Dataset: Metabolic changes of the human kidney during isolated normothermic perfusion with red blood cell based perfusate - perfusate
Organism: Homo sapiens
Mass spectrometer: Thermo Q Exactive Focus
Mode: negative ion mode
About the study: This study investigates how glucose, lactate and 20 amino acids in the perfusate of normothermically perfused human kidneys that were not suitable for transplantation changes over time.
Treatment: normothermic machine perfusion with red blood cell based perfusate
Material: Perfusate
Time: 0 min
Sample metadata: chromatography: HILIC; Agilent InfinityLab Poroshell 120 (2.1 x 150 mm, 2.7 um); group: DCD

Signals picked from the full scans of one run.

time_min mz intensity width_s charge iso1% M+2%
10.81 432.147 2.4e5 10 1 16 -
10.81 227.065 1.4e5 13 - - -
10.81 115.921 1.2e5 6 - - -
10.81 244.987 1.2e5 6 - - -
10.81 160.025 1.2e5 6 - - -
10.81 241.059 1.1e5 5 - - -
10.81 247.039 9.2e4 4 - - -
10.81 192.911 6.5e4 25 - - -
10.81 74.025 6.3e4 14 - - -
10.81 189.040 6.3e4 21 - - -
10.81 143.915 4.7e4 44 - - -
10.81 161.913 4.2e4 5 - - -
10.81 237.894 3.2e4 3 - - -
10.81 289.104 3.0e4 5 - - -
10.82 138.970 1.3e5 6 - - -
10.82 202.012 6.9e4 3 - - -
10.82 272.063 6.7e4 56 - - -
10.82 182.986 5.1e4 5 - - -
10.82 161.009 4.9e4 11 - - -
10.82 285.085 4.3e4 4 - - -
10.82 202.035 4.0e4 5 - - -
10.82 202.945 3.8e4 43 - - -
10.82 320.968 3.5e4 3 - - -
10.82 272.883 3.2e4 5 - - -
10.82 222.947 3.2e4 4 - - -
10.82 216.994 3.1e4 5 - - -
10.82 130.051 3.0e4 11 - - -
10.82 238.942 1.1e5 4 - - -
10.82 200.997 8.6e4 6 - - -
10.82 190.035 3.4e4 6 - - -
10.82 318.970 3.4e4 4 - - -
10.83 195.906 1.9e5 45 - - -
10.83 186.985 8.2e4 19 - - -
10.83 272.826 5.4e4 7 - - -
10.83 196.902 4.3e4 28 - - -
10.83 195.992 3.3e4 5 - - -
10.84 172.968 6.6e4 6 - - -
10.84 265.148 4.6e4 31 - - -
10.84 343.995 4.3e4 5 - - -
10.84 195.915 3.7e4 5 - - -
10.84 166.980 4.7e4 18 - - -
10.85 276.988 5.4e4 4 - - -
10.85 657.067 4.4e4 10 - - -
10.85 311.168 3.7e4 32 - - -
10.85 168.980 7.3e4 64 - - -
10.85 272.892 4.9e4 8 - - -
10.86 119.000 5.0e4 10 - - -
10.86 185.989 4.8e4 18 - - -
10.86 125.900 3.2e4 12 - - -
10.87 96.986 3.3e4 2 - - -
10.87 191.019 7.3e4 22 - - -
10.87 104.035 7.1e4 19 - - -
10.87 151.040 3.8e4 248 - - -
10.90 130.022 1.5e5 13 - - -
10.90 175.013 1.4e5 12 - - -
10.90 494.070 4.8e4 9 - - -
10.90 158.009 3.9e4 16 - - -
10.91 135.029 5.5e4 2 - - -
10.91 173.072 4.7e4 5 - - -
10.92 96.986 3.5e4 3 - - -
10.94 465.971 3.9e4 14 - - -
10.95 493.072 6.1e4 9 - - -
10.95 637.085 4.2e4 14 - - -
10.96 635.086 2.4e5 12 - - -
10.96 617.075 3.2e4 13 - - -
10.96 317.039 1.1e5 11 - - -
10.96 329.989 3.9e4 11 - - -
10.96 258.005 3.7e4 11 - - -
10.97 696.009 2.6e5 8 - - -
10.97 175.496 3.2e4 1 - - -
10.99 173.082 1.8e5 33 1 9 -
10.99 344.005 1.2e5 11 1 15 -
11.00 174.497 1.2e5 10 - - -
11.00 123.027 6.3e4 83 - - -
11.00 132.030 1.9e5 16 - - -
11.00 636.085 1.2e5 13 - - -
11.00 218.067 5.8e4 12 - - -
11.00 317.539 5.7e4 11 2 35 -
11.00 258.015 3.0e4 10 - - -
11.01 135.030 5.3e4 14 - - -
11.01 155.081 3.0e4 7 - - -
11.02 365.003 4.0e4 12 - - -
11.02 125.900 3.4e4 9 - - -
11.02 290.005 3.2e4 9 - - -
11.02 156.087 1.6e5 9 - - -
11.02 316.540 8.1e4 9 - - -
11.02 252.914 3.8e4 6 - - -
11.03 188.056 1.1e5 13 - - -
11.03 505.101 5.7e4 7 - - -
11.03 179.073 4.3e4 9 - - -
11.03 138.074 3.9e4 10 - - -
11.03 302.005 3.8e4 10 - - -
11.03 155.078 1.5e5 8 - - -
11.03 695.011 1.0e5 9 - - -
11.03 444.177 9.0e4 9 - - -
11.03 139.080 7.5e4 15 - - -
11.03 159.095 7.1e4 6 - - -
11.04 272.826 6.7e4 8 - - -
11.05 112.098 7.2e4 9 - - -
11.05 274.824 6.3e4 8 - - -
